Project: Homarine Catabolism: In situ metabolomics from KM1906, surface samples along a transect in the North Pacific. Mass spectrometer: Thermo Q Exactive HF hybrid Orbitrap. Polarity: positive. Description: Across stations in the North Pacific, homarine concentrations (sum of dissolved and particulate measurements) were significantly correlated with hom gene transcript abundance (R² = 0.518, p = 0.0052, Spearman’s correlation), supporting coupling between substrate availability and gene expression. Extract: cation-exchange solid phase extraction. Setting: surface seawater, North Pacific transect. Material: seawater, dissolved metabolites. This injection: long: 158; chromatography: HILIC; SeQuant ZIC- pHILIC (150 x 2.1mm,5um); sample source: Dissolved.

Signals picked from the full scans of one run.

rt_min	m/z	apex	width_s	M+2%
12.84	280.900	2.5e4	52	-
12.84	556.842	2.2e4	51	-
12.84	299.943	2.0e4	48	-
12.84	120.972	1.8e4	68	-
12.86	356.880	9.0e4	62	-
12.86	240.918	6.4e4	62	-
12.86	620.780	1.7e4	19	-
12.87	184.024	3.2e4	23	-
12.87	274.894	1.9e4	62	-
12.89	294.877	1.8e4	44	-
12.89	274.931	1.7e4	13	-
12.90	211.096	2.7e4	21	-
12.90	100.040	2.0e4	97	-
12.90	298.902	1.7e4	50	-
12.92	384.403	1.8e4	21	-
12.93	77.039	3.0e4	27	-
12.93	268.893	1.9e4	67	-
12.93	147.080	1.8e4	18	-
12.95	122.006	3.0e4	97	-
12.95	207.040	2.2e4	18	-
12.95	360.852	1.8e4	41	-
12.96	82.066	2.3e4	33	-
12.98	322.867	1.8e4	47	-
13.01	574.853	2.0e4	41	-
13.01	202.144	1.7e4	154	-
13.04	234.918	6.7e4	65	-
13.04	480.861	1.9e4	58	-
13.06	144.927	8.1e4	70	-
13.06	78.956	2.9e4	77	-
13.06	243.207	1.6e4	9	-
13.07	159.065	2.0e4	59	-
13.09	151.096	1.7e4	102	-
13.09	235.081	1.7e4	20	-
13.11	168.946	7.3e4	68	-
13.11	478.865	7.3e4	63	-
13.11	399.891	5.8e4	68	-
13.11	162.929	5.6e4	91	-
13.11	378.862	3.9e4	38	-
13.11	191.988	3.7e4	13	-
13.11	416.847	2.9e4	36	-
13.11	219.134	2.3e4	16	-
13.11	206.140	2.2e4	17	-
13.11	420.332	2.0e4	109	-
13.11	300.977	1.9e4	46	-
13.11	176.093	1.7e4	72	-
13.12	474.894	9.9e4	90	-
13.12	203.956	4.0e4	71	-
13.12	384.358	1.9e4	23	-
13.15	60.058	5.3e4	18	-
13.15	460.854	1.8e4	68	-
13.17	596.879	1.7e4	38	-
13.18	315.301	1.7e4	18	-
13.20	202.922	5.3e4	64	-
13.20	381.880	2.2e4	64	-
13.26	112.062	1.1e5	20	-
13.26	96.056	4.1e4	14	-
13.26	77.039	3.5e4	41	-
13.26	321.914	2.4e4	89	-
13.26	136.950	2.4e4	92	-
13.26	70.041	1.7e4	21	-
13.28	137.057	2.0e4	10	-
13.28	107.061	1.9e4	21	-
13.28	127.087	1.7e4	35	-
13.28	73.085	1.6e4	14	-
13.29	402.884	4.2e4	37	-
13.29	97.051	1.8e4	26	-
13.31	180.044	6.3e4	209	-
13.31	222.040	2.5e4	12	-
13.31	482.836	2.1e4	73	-
13.31	144.081	1.7e4	23	-
13.31	268.947	1.7e4	16	-
13.33	106.972	1.6e4	93	-
13.34	457.880	2.1e4	91	-
13.34	175.054	1.7e4	39	-
13.34	202.180	1.7e4	75	-
13.34	344.892	1.7e4	69	-
13.34	260.980	1.6e4	13	-
13.36	186.944	2.3e4	39	-
13.36	340.348	1.6e4	56	-
13.37	139.075	1.8e4	54	-
13.37	106.065	1.7e4	19	-
13.39	200.982	5.2e4	23	-
13.40	164.930	2.7e4	71	-
13.40	93.045	1.9e4	243	-
13.45	222.964	3.7e4	24	-
13.45	547.915	1.6e4	66	-
13.45	368.098	1.6e4	16	-
13.47	476.891	2.2e4	47	-
13.47	440.906	1.9e4	44	-
13.48	142.948	4.2e4	64	-
13.48	244.946	1.9e4	23	-
13.48	227.253	1.6e4	39	-
13.50	367.957	1.9e4	11	-
13.50	218.009	1.9e4	21	-
13.50	582.839	1.8e4	60	-
13.50	159.022	1.6e4	20	-
13.51	322.910	7.7e4	89	-
13.51	382.877	6.8e4	70	-
13.51	220.925	4.4e4	84	-
13.51	392.960	3.6e4	15	-
13.51	304.899	3.3e4	47	-
13.51	479.864	3.1e4	56	-
13.51	149.117	1.6e4	29	-
13.53	469.938	5.8e4	91	-
13.53	401.887	5.6e4	89	-
13.53	354.051	1.7e4	14	-
13.53	244.933	1.6e4	64	-
13.54	395.920	4.6e4	91	-
13.54	473.897	2.3e4	95	-
13.54	166.064	1.9e4	132	-
13.54	322.867	1.6e4	11	-
13.56	422.869	4.2e4	68	-
13.56	76.076	2.2e4	29	-
13.56	522.872	1.8e4	19	-
13.56	518.901	1.7e4	47	-
13.56	212.212	1.6e4	24	-
13.58	391.961	1.1e5	90	-
13.59	475.893	2.9e4	79	-
13.62	209.154	1.7e4	11	-
13.67	60.058	5.9e4	39	-
13.72	309.973	3.4e4	17	-
13.72	364.935	2.3e4	21	-
13.72	224.022	2.1e4	22	-
13.72	267.986	2.0e4	18	-
13.72	186.149	1.9e4	87	-
13.72	329.018	1.6e4	18	-
13.73	232.022	1.9e4	15	-
13.73	140.021	1.6e4	39	-
13.73	210.040	1.6e4	10	-
13.73	274.932	1.6e4	31	-
13.75	248.960	2.6e4	14	-
13.75	642.874	2.5e4	16	-
13.75	149.117	1.6e4	17	-
13.75	207.040	1.6e4	9	-
13.76	602.881	3.8e4	16	-
13.76	387.938	1.8e4	16	-
13.76	159.065	1.7e4	25	-
13.78	246.004	2.9e4	17	-
13.78	461.030	1.7e4	8	-
13.80	420.930	1.7e4	18	-
13.81	524.904	4.4e4	18	-
13.81	542.914	3.9e4	18	-
13.81	313.983	3.9e4	26	-
13.81	308.939	3.4e4	18	-
13.81	465.985	3.3e4	12	-
13.81	262.939	3.0e4	15	-
13.81	102.067	1.9e4	99	-
13.81	139.050	1.7e4	40	-
13.81	603.882	1.6e4	11	-
13.83	268.947	8.9e4	18	-
13.83	318.939	5.0e4	28	-
13.83	286.957	3.4e4	19	-
13.83	321.967	2.7e4	16	-
13.83	448.958	2.5e4	12	-
13.83	362.993	1.7e4	15	-
13.84	456.883	3.2e4	44	-
13.84	500.891	2.0e4	31	-
13.86	470.940	8.9e4	14	-
13.86	270.041	3.8e4	18	-
13.86	364.027	3.8e4	18	-
13.86	288.995	2.4e4	18	-
13.86	319.107	2.3e4	18	-
13.86	451.928	1.8e4	42	-
13.86	195.088	1.7e4	89	-
13.92	317.943	1.6e4	24	-
13.94	435.951	1.9e4	78	-
13.94	323.910	1.8e4	15	-
13.95	578.868	2.4e4	21	-
13.98	596.878	1.9e4	14	-
13.98	362.928	1.7e4	76	-
14.01	96.056	5.6e4	15	-
14.01	137.057	3.6e4	11	-
14.03	97.040	6.7e4	21	-
14.03	85.051	5.6e4	14	-
14.03	120.056	4.3e4	22	-
14.03	69.045	3.8e4	18	-
14.03	390.964	3.2e4	96	-
14.03	123.055	2.9e4	25	-
14.03	107.061	2.1e4	17	-
14.03	522.872	1.8e4	15	-
14.05	77.039	3.3e4	10	-
14.05	113.046	2.3e4	8	-
14.05	70.041	1.8e4	25	-
14.05	229.199	1.8e4	53	-
14.05	280.900	1.7e4	10	-
14.08	166.064	1.8e4	21	-
14.08	106.065	1.8e4	22	-
14.08	105.070	1.6e4	77	-
14.09	156.948	4.1e4	12	-
14.09	338.885	1.7e4	8	-
14.11	208.934	2.0e4	32	-
14.12	134.967	5.2e4	11	-
14.12	420.877	3.6e4	10	-
14.14	378.905	4.7e4	34	-
14.14	240.956	3.1e4	10	-
14.14	576.832	2.4e4	9	-
14.14	497.858	2.1e4	6	-
14.14	520.837	1.8e4	9	-
14.16	498.855	5.0e4	10	-
14.16	300.928	3.8e4	9	-
14.16	239.922	2.7e4	9	-
14.16	175.054	1.7e4	43	-
14.16	166.916	1.6e4	8	-
14.17	284.870	5.4e4	7	-
14.17	204.913	4.3e4	10	-
14.17	340.865	4.0e4	13	-
14.17	184.949	3.5e4	10	-
14.17	180.894	2.8e4	8	-
14.17	342.900	2.8e4	7	-
14.17	618.804	2.7e4	6	-
14.17	354.051	2.0e4	33	-
14.17	369.135	2.0e4	18	-
14.17	205.947	1.9e4	6	-
14.17	306.852	1.8e4	5	-
14.17	224.979	1.8e4	10	-
14.19	373.950	3.4e4	16	-
14.19	144.934	2.7e4	9	-
14.19	520.355	2.2e4	10	-
14.19	295.973	1.6e4	45	-
14.19	202.180	1.6e4	89	-
14.20	264.884	3.8e4	7	-
14.20	244.024	2.5e4	16	-
14.20	460.815	2.1e4	8	-
14.20	404.819	2.0e4	4	-
14.20	130.061	1.9e4	34	-
14.20	198.943	1.8e4	6	-
14.20	303.914	1.8e4	7	-
14.22	220.916	1.1e5	29	-
14.22	382.837	9.0e4	7	-
14.22	278.862	4.2e4	8	-
14.22	297.897	2.6e4	8	-
14.22	497.831	2.4e4	4	-
14.22	261.943	2.3e4	17	-
14.22	153.127	2.1e4	90	-
14.22	412.891	2.0e4	6	-
14.23	240.906	5.5e4	10	-
14.23	285.964	5.2e4	8	-
14.23	377.882	3.8e4	10	-
14.23	338.924	3.1e4	7	-
14.23	405.913	2.7e4	6	-
14.23	450.904	2.2e4	10	-
14.23	281.008	2.1e4	5	-
14.23	417.846	1.9e4	7	-
14.23	215.961	1.9e4	20	-
14.23	202.997	1.6e4	7	-
14.23	227.255	1.6e4	43	-
14.25	372.926	6.8e4	21	-
14.25	77.039	3.6e4	17	-
14.25	292.942	3.3e4	24	-
14.25	722.863	2.5e4	8	-
14.26	109.076	1.7e4	120	-
14.26	601.853	1.7e4	19	-
14.26	416.373	1.6e4	30	-
14.30	367.971	9.9e4	18	-
14.30	832.902	2.4e4	15	-
14.30	440.993	2.1e4	13	-
14.31	235.950	6.1e4	21	-
14.31	717.909	4.5e4	18	-
14.31	207.018	2.2e4	47	-
14.31	714.950	2.2e4	14	-
14.31	675.936	2.0e4	17	-
14.31	369.967	1.8e4	15	-
14.33	709.994	2.9e4	11	-
14.33	152.128	2.1e4	55	-
14.33	251.985	2.1e4	32	-
14.33	711.892	1.9e4	15	-
14.33	333.968	1.8e4	11	-
14.33	164.107	1.6e4	23	-
14.34	179.010	4.7e4	23	-
14.34	139.988	3.4e4	55	-
14.34	366.909	2.4e4	21	-
14.34	211.005	2.0e4	16	-
14.34	189.113	2.0e4	128	-
14.34	100.040	1.9e4	174	-
14.34	314.147	1.8e4	62	-
14.36	597.959	1.1e5	16	-
14.36	599.955	2.9e4	15	-
14.36	481.903	2.9e4	17	-
14.36	365.011	2.1e4	12	-
14.36	596.897	2.0e4	14	-
14.36	484.961	1.8e4	14	-
14.36	575.977	1.7e4	11	-
14.37	482.965	1.0e5	17	-
14.37	712.953	8.5e4	15	-
14.37	223.977	5.9e4	172	-
14.37	822.992	4.7e4	7	-
14.37	250.017	3.4e4	12	-
14.37	135.024	3.0e4	13	-
14.37	480.006	2.2e4	12	-
14.37	170.118	1.6e4	21	-
14.37	670.981	1.6e4	13	-
14.37	158.118	1.6e4	67	-
14.39	230.995	1.0e5	14	-
14.39	166.050	1.9e4	92	-
14.40	827.947	4.8e4	11	-
14.40	710.476	1.7e4	7	-
14.42	129.091	2.0e4	61	-
14.44	77.039	3.5e4	9	-
14.44	215.164	1.8e4	28	-
14.44	111.117	1.6e4	43	-
14.45	251.991	6.2e4	231	-
14.47	602.914	6.1e4	19	-
14.47	445.948	2.6e4	18	-
14.47	184.024	2.5e4	12	-
14.47	330.954	2.0e4	20	-
14.47	295.917	1.7e4	20	-
14.48	487.921	5.4e4	21	-
14.48	178.986	2.7e4	72	-
14.48	193.002	2.2e4	59	-
14.48	254.973	2.2e4	7	-
14.48	486.859	2.0e4	6	-
14.50	492.876	3.4e4	7	-
14.50	607.869	3.2e4	6	-
14.50	338.924	2.5e4	10	-
14.50	176.962	2.3e4	33	-
14.50	161.059	2.2e4	20	-
14.50	375.929	2.1e4	23	-
14.50	412.891	1.9e4	14	-
14.50	612.825	1.8e4	5	-
14.52	240.906	6.3e4	8	-
14.52	158.912	2.9e4	10	-
14.52	497.831	2.2e4	5	-
14.52	156.991	2.1e4	173	-
14.52	455.859	1.8e4	6	-
14.53	382.837	7.9e4	7	-
14.53	218.975	4.0e4	33	-
14.53	377.882	3.7e4	9	-
14.53	278.862	3.6e4	10	-
14.53	264.884	3.6e4	6	-
14.53	404.819	2.5e4	4	-
14.53	405.913	2.2e4	5	-
14.53	460.814	2.0e4	7	-
14.53	417.847	2.0e4	6	-
14.53	335.910	1.8e4	24	-
14.53	202.997	1.7e4	16	-
14.55	260.001	6.2e4	15	-
14.55	166.014	4.3e4	11	-
14.55	373.950	4.1e4	10	-
14.55	297.898	2.7e4	9	-
14.55	224.979	2.2e4	10	-
14.55	402.867	2.1e4	25	-
14.56	284.870	5.2e4	7	-
14.56	240.956	4.2e4	9	-
14.56	180.894	3.4e4	10	-
14.56	456.883	2.9e4	74	-
14.56	520.355	2.4e4	8	-
14.56	186.953	2.4e4	34	-
14.56	306.852	2.2e4	7	-
14.56	166.916	2.1e4	5	-
14.56	241.003	2.0e4	51	-
14.56	618.804	2.0e4	7	-
14.56	497.858	1.6e4	9	-
14.56	493.900	1.6e4	8	-
14.58	204.913	5.3e4	13	-
14.58	378.905	5.2e4	15	-
14.58	498.855	4.9e4	11	-
14.58	420.877	4.7e4	12	-
14.58	239.922	3.3e4	9	-
14.58	342.900	3.0e4	10	-
14.58	576.833	2.3e4	7	-
14.58	520.837	2.1e4	6	-
14.58	354.051	1.7e4	42	-
14.58	360.867	1.6e4	10	-
14.60	300.928	4.1e4	27	-
14.60	157.074	1.9e4	11	-
14.60	377.909	1.7e4	14	-
14.61	200.968	1.6e4	32	-
14.63	124.041	1.6e4	46	-
14.64	119.086	1.7e4	37	-
14.67	338.885	1.8e4	29	-
14.67	212.212	1.7e4	23	-
14.69	313.996	3.4e4	59	-
14.69	451.928	2.2e4	18	-
14.69	106.066	1.7e4	18	-
14.71	85.051	3.9e4	14	-
14.71	159.022	2.1e4	15	-
14.71	107.061	1.9e4	20	-
14.71	139.075	1.8e4	62	-
14.71	101.035	1.7e4	32	-
14.72	86.097	2.0e4	74	-
14.72	208.934	2.0e4	28	-
14.72	70.041	1.7e4	13	-
14.72	138.055	1.6e4	16	-
14.74	96.056	4.1e4	18	-
14.74	261.143	1.7e4	31	-
14.77	151.097	1.7e4	150	-
14.79	73.040	2.2e4	18	-
14.80	218.936	5.9e4	52	-
14.80	140.959	4.0e4	53	-
14.80	188.128	2.0e4	123	-
14.82	479.864	2.3e4	69	-
14.82	109.076	1.7e4	55	-
14.83	278.903	8.1e4	62	-
14.83	357.098	1.8e4	34	-
14.83	178.123	1.8e4	235	-
14.83	242.907	1.6e4	10	-
14.85	234.918	3.9e4	48	-
14.85	99.067	2.2e4	22	-
14.85	166.064	1.8e4	60	-
14.85	206.140	1.6e4	45	-
